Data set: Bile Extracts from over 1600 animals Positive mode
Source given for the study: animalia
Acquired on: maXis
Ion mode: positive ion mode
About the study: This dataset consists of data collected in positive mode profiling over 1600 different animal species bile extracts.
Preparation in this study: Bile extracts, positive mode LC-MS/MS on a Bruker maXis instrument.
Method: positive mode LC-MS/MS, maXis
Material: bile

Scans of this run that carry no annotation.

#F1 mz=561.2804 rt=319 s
mz: [142.9395, 160.9546, 177.1662, 215.1745, 217.2020, 255.2159, 365.3206, 366.3311, 441.3310, 561.2808]
i: [33, 2, 2, 1, 2, 1, 2, 1, 2, 100]

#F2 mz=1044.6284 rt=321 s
mz: [401.3396, 441.3352, 481.2961, 482.3046, 483.2986, 499.3090, 517.3187, 521.2751, 539.3002, 540.3051]
i: [21, 11, 100, 32, 13, 11, 14, 15, 42, 12]

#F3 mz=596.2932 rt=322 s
mz: [519.2384, 537.2520, 538.2581, 555.2660, 556.2732, 557.2671, 573.2735, 574.2844, 591.2861, 592.2971]
i: [13, 32, 11, 100, 34, 13, 65, 18, 35, 13]

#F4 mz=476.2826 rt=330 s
mz: [104.1084, 146.9854, 184.0750, 213.1637, 265.2597, 304.2634, 305.2591, 308.9872, 417.2354, 418.2436]
i: [32, 18, 10, 9, 8, 100, 26, 7, 56, 16]

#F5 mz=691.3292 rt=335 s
mz: [121.0614, 133.0903, 165.0896, 233.1886, 403.2358, 513.3611, 549.4752, 577.2617, 601.2256, 691.3242]
i: [6, 14, 8, 11, 12, 7, 9, 6, 8, 100]

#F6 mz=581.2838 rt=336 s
mz: [188.1070, 203.1189, 204.1194, 216.1360, 349.1892, 350.1959, 389.2231, 405.2530, 406.2570, 581.2899]
i: [56, 100, 18, 16, 73, 23, 18, 58, 21, 21]

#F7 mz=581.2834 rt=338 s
mz: [188.1033, 203.1190, 216.1385, 218.1570, 349.1885, 350.1910, 388.2242, 405.2528, 406.2560, 581.2816]
i: [54, 100, 16, 25, 75, 14, 14, 66, 19, 21]

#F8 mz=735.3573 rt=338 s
mz: [135.0018, 184.0532, 184.0715, 220.1109, 277.1984, 347.2256, 463.3250, 643.9988, 717.3704, 735.3569]
i: [4, 4, 9, 3, 5, 4, 3, 4, 4, 100]

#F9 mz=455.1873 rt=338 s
mz: [114.0383, 134.0914, 160.0440, 176.0734, 217.0654, 220.0414, 241.1681, 309.1609, 310.1638, 416.2341]
i: [17, 10, 100, 15, 44, 18, 16, 66, 15, 22]

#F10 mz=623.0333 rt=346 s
mz: [393.9710, 413.9779, 415.9742, 455.9855, 475.9910, 477.9875, 540.0065, 541.0066, 558.0135, 623.0298]
i: [21, 17, 16, 21, 19, 38, 100, 16, 31, 80]

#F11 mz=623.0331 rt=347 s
mz: [331.9553, 393.9701, 413.9714, 415.9714, 455.9877, 475.9910, 477.9899, 540.0059, 558.0154, 623.0319]
i: [10, 21, 14, 13, 24, 25, 39, 100, 33, 89]

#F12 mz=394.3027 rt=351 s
mz: [149.0273, 154.1514, 172.0382, 252.2711, 253.2714, 254.2789, 348.2953, 351.3220, 376.3310, 394.3021]
i: [16, 5, 5, 76, 14, 5, 7, 5, 7, 100]

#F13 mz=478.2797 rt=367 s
mz: [104.1057, 125.0018, 177.1169, 184.0742, 240.0717, 240.1005, 308.2440, 308.2939, 309.2986, 383.3145]
i: [30, 9, 9, 56, 10, 15, 19, 100, 22, 9]

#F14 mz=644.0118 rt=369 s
mz: [104.0893, 111.0393, 471.2758, 530.3630, 583.3828, 640.3743, 641.3054, 641.3681, 642.3182, 642.3694]
i: [5, 7, 6, 5, 13, 100, 19, 79, 6, 20]

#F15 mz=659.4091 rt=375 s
mz: [199.0214, 217.0363, 453.3515, 465.3557, 466.3650, 481.3640, 482.3507, 483.3782, 484.3636, 657.3410]
i: [15, 14, 14, 12, 10, 23, 10, 100, 15, 10]

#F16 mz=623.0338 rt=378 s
mz: [393.9663, 413.9743, 415.9749, 455.9843, 475.9925, 477.9874, 540.0058, 541.0084, 558.0161, 623.0311]
i: [20, 14, 14, 19, 18, 39, 100, 15, 30, 87]

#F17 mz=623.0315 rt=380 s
mz: [331.9533, 393.9666, 413.9757, 415.9630, 455.9854, 475.9899, 477.9863, 540.0073, 558.0157, 623.0323]
i: [17, 22, 17, 13, 21, 29, 40, 100, 31, 94]

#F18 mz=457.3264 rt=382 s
mz: [109.0981, 157.1049, 216.0992, 237.1706, 297.2701, 328.2263, 363.1818, 375.2459, 455.3055, 457.3266]
i: [7, 5, 5, 9, 5, 5, 5, 5, 23, 100]

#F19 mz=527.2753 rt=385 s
mz: [104.1090, 124.9999, 142.9389, 144.9376, 160.9431, 184.0738, 185.0751, 186.0746, 341.2978, 479.3083]
i: [15, 6, 91, 5, 4, 100, 11, 4, 4, 9]

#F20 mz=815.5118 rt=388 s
mz: [124.9967, 133.0888, 135.0024, 184.0151, 184.0723, 185.0754, 673.5059, 815.5161]
i: [3, 2, 3, 4, 100, 5, 2, 54]

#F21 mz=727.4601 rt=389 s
mz: [134.9973, 146.9826, 184.0033, 184.0714, 185.0702, 269.2343, 542.4899, 543.5064, 666.4868, 727.4611]
i: [2, 3, 2, 35, 3, 2, 3, 2, 3, 100]

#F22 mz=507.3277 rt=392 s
mz: [104.1069, 105.1119, 125.0012, 127.0377, 171.0598, 184.0352, 184.0743, 243.1229, 421.2301, 507.3267]
i: [9, 3, 3, 3, 2, 2, 14, 2, 2, 100]

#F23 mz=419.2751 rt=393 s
mz: [133.0924, 135.1186, 147.1177, 161.1342, 163.1429, 175.1473, 187.1478, 201.1527, 283.2418, 419.2758]
i: [7, 7, 11, 10, 7, 10, 12, 6, 12, 100]

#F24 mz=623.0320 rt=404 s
mz: [322.2693, 323.2740, 393.9687, 415.9710, 455.9865, 475.9902, 477.9895, 540.0065, 558.0162, 623.0323]
i: [74, 18, 19, 18, 20, 23, 44, 100, 27, 90]

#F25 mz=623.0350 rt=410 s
mz: [331.9540, 393.9722, 413.9801, 455.9822, 475.9950, 477.9907, 540.0083, 558.0186, 620.4492, 623.0341]
i: [16, 27, 21, 19, 25, 35, 100, 35, 17, 90]

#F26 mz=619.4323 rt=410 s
mz: [184.0749, 393.9720, 415.9722, 455.9899, 475.9922, 477.9913, 540.0024, 541.0103, 558.0146, 619.4401]
i: [18, 22, 15, 30, 31, 50, 100, 14, 40, 97]

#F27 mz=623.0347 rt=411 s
mz: [393.9714, 413.9768, 415.9789, 455.9847, 475.9949, 477.9903, 540.0082, 541.0076, 558.0200, 623.0327]
i: [30, 18, 17, 21, 24, 35, 100, 17, 41, 99]

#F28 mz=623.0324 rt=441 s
mz: [393.9667, 413.9758, 415.9746, 455.9861, 475.9962, 477.9893, 540.0078, 541.0093, 558.0188, 623.0318]
i: [22, 14, 16, 27, 23, 39, 100, 12, 33, 87]

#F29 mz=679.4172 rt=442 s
mz: [184.0719, 219.1754, 317.1817, 350.3100, 352.3251, 375.2219, 376.2299, 401.2287, 677.3925, 679.4174]
i: [5, 1, 1, 1, 1, 3, 1, 2, 3, 100]

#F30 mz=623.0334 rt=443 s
mz: [351.9604, 393.9717, 413.9657, 455.9861, 475.9917, 477.9908, 540.0034, 541.0056, 558.0189, 623.0282]
i: [12, 21, 17, 21, 21, 36, 100, 13, 38, 83]

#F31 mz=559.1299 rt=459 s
mz: [114.0611, 225.0567, 283.2652, 559.1313]
i: [4, 6, 4, 100]

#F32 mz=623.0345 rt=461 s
mz: [199.0238, 217.0322, 393.9663, 413.9682, 415.9739, 475.9927, 477.9833, 540.0059, 558.0164, 623.0335]
i: [15, 26, 27, 16, 18, 24, 34, 95, 30, 100]

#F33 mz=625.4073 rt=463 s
mz: [199.0225, 217.0337, 331.9569, 449.3727, 455.9876, 477.9917, 540.0034, 541.0071, 622.0301, 623.0315]
i: [7, 16, 5, 11, 7, 7, 23, 8, 100, 40]

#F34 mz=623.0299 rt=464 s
mz: [393.9708, 413.9646, 415.9632, 449.3723, 455.9796, 475.9886, 477.9839, 540.0043, 558.0172, 623.0295]
i: [30, 15, 17, 19, 19, 19, 40, 100, 41, 94]

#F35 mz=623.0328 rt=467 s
mz: [331.9551, 393.9712, 413.9742, 415.9734, 455.9842, 475.9899, 477.9903, 540.0014, 558.0148, 623.0331]
i: [18, 22, 18, 22, 17, 25, 45, 100, 38, 84]

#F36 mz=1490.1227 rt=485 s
mz: [184.0742, 732.5583, 733.5660, 734.5654, 754.5444, 758.5682, 759.5793, 780.5468, 781.5450, 1490.1357]
i: [100, 73, 41, 12, 13, 66, 29, 24, 9, 44]

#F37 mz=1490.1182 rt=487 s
mz: [184.0733, 732.4604, 732.5539, 733.5514, 758.5643, 759.5755, 760.5829, 780.5508, 781.5504, 1490.1263]
i: [100, 8, 56, 21, 64, 28, 7, 15, 9, 26]

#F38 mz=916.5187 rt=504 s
mz: [146.9831, 575.5029, 597.4835, 721.4807, 722.4686, 780.4573, 780.5526, 781.5531, 782.5255, 782.5705]
i: [55, 15, 36, 52, 12, 13, 100, 41, 10, 10]

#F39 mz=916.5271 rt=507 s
mz: [146.9782, 575.4911, 597.4813, 598.4852, 721.4649, 722.4766, 780.4421, 780.5580, 781.5566, 782.5516]
i: [51, 20, 39, 17, 35, 22, 18, 100, 35, 11]

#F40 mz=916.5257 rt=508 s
mz: [146.9815, 597.4260, 597.4840, 598.4962, 721.4145, 721.4781, 722.4877, 780.5465, 781.5557, 782.5720]
i: [50, 11, 63, 16, 10, 40, 29, 100, 29, 13]

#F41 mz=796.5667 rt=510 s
mz: [146.9819, 184.0728, 575.5027, 597.4863, 598.4921, 623.5011, 653.5493, 654.5559, 747.5010, 780.5465]
i: [40, 100, 6, 11, 7, 7, 28, 18, 9, 8]

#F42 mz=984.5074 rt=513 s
mz: [146.9832, 184.0707, 597.4947, 721.4852, 722.4048, 722.4864, 780.4483, 780.5527, 781.5583, 788.5120]
i: [19, 11, 21, 35, 10, 24, 14, 100, 51, 11]

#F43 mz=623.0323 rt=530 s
mz: [351.9275, 353.9500, 413.9853, 415.9741, 475.9932, 477.9802, 540.0085, 541.0037, 558.0148, 623.0253]
i: [18, 20, 22, 25, 33, 27, 69, 18, 56, 100]

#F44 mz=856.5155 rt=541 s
mz: [146.9796, 270.9726, 354.8923, 504.2379, 731.4800, 788.4233, 788.5131, 789.5140, 790.5137, 852.7004]
i: [9, 15, 10, 10, 10, 21, 100, 57, 18, 11]

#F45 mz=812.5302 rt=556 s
mz: [146.9825, 167.9745, 184.0750, 185.0701, 200.9572, 226.9524, 336.9174, 463.2287, 472.8955, 812.5256]
i: [13, 6, 100, 10, 8, 9, 5, 5, 4, 19]

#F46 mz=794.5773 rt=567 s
mz: [120.9705, 146.9834, 184.0741, 611.4895, 650.4937, 666.4703, 726.5665, 731.5017, 735.4883, 791.5436]
i: [8, 32, 100, 15, 12, 16, 8, 9, 19, 9]

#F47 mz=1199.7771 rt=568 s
mz: [200.9578, 226.9534, 430.9017, 780.5662, 788.4639, 788.5054, 806.5306, 1197.6873, 1197.7601, 1199.7732]
i: [4, 6, 4, 6, 4, 3, 5, 5, 6, 100]

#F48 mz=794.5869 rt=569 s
mz: [146.9807, 167.9781, 184.0732, 185.0792, 226.9519, 601.5204, 611.4874, 650.5109, 666.4886, 794.5797]
i: [19, 10, 100, 11, 15, 8, 8, 11, 9, 23]

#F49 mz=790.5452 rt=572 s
mz: [135.0077, 146.9832, 164.0098, 184.0752, 200.9458, 244.9716, 649.5110, 731.4950, 788.5222, 790.5521]
i: [14, 16, 25, 100, 15, 14, 15, 16, 46, 22]

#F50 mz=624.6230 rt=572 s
mz: [216.9210, 226.9490, 311.2851, 340.3522, 341.3485, 539.9626, 540.0148, 621.9118, 622.0259, 623.0268]
i: [7, 9, 6, 6, 3, 3, 4, 7, 100, 14]

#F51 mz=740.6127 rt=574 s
mz: [164.0099, 184.0598, 200.9529, 270.9804, 603.4976, 603.5352, 672.5313, 672.6288, 673.6296, 674.6238]
i: [16, 9, 13, 9, 10, 21, 15, 100, 34, 9]

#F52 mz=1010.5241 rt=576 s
mz: [158.9646, 226.9497, 270.9831, 532.8822, 623.4861, 672.6396, 747.4783, 806.5677, 807.5766, 877.7250]
i: [31, 100, 8, 7, 7, 10, 7, 38, 17, 7]

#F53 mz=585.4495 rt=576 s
mz: [135.0004, 158.9631, 169.0708, 184.8812, 200.9460, 226.9503, 529.3495, 529.3803, 585.4482]
i: [7, 8, 4, 5, 6, 4, 6, 10, 100]

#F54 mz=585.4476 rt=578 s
mz: [135.0048, 158.9646, 175.9560, 226.9534, 242.9434, 244.9781, 529.3442, 529.3862, 582.5800, 585.4496]
i: [7, 5, 5, 6, 5, 6, 5, 8, 5, 100]

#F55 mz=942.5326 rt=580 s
mz: [146.9837, 158.9670, 226.9523, 623.5021, 624.5012, 747.4964, 748.4937, 806.5648, 807.5688, 877.7523]
i: [21, 31, 100, 20, 14, 32, 15, 45, 17, 15]

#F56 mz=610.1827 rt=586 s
mz: [167.0536, 239.0928, 240.0917, 285.0089, 299.0599, 300.0619, 303.0204, 355.0685, 356.0692, 418.9935]
i: [41, 82, 18, 52, 68, 22, 22, 100, 34, 31]

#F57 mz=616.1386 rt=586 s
mz: [167.0545, 216.9261, 239.0895, 240.0939, 241.0917, 286.0014, 300.0638, 301.0507, 357.0591, 616.1372]
i: [5, 5, 9, 8, 9, 5, 6, 5, 14, 100]

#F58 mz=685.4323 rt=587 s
mz: [685.4326]
i: [100]

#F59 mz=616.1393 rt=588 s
mz: [134.9971, 239.1010, 299.0465, 300.0493, 301.0562, 303.0114, 303.0510, 359.0554, 613.5796, 616.1337]
i: [16, 18, 9, 11, 13, 9, 12, 9, 10, 100]

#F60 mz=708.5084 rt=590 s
mz: [439.2027, 495.2079, 495.2620, 496.2639, 551.3235, 552.3282, 607.3864, 608.3880, 663.4554, 664.4547]
i: [17, 21, 91, 20, 100, 38, 68, 26, 41, 14]
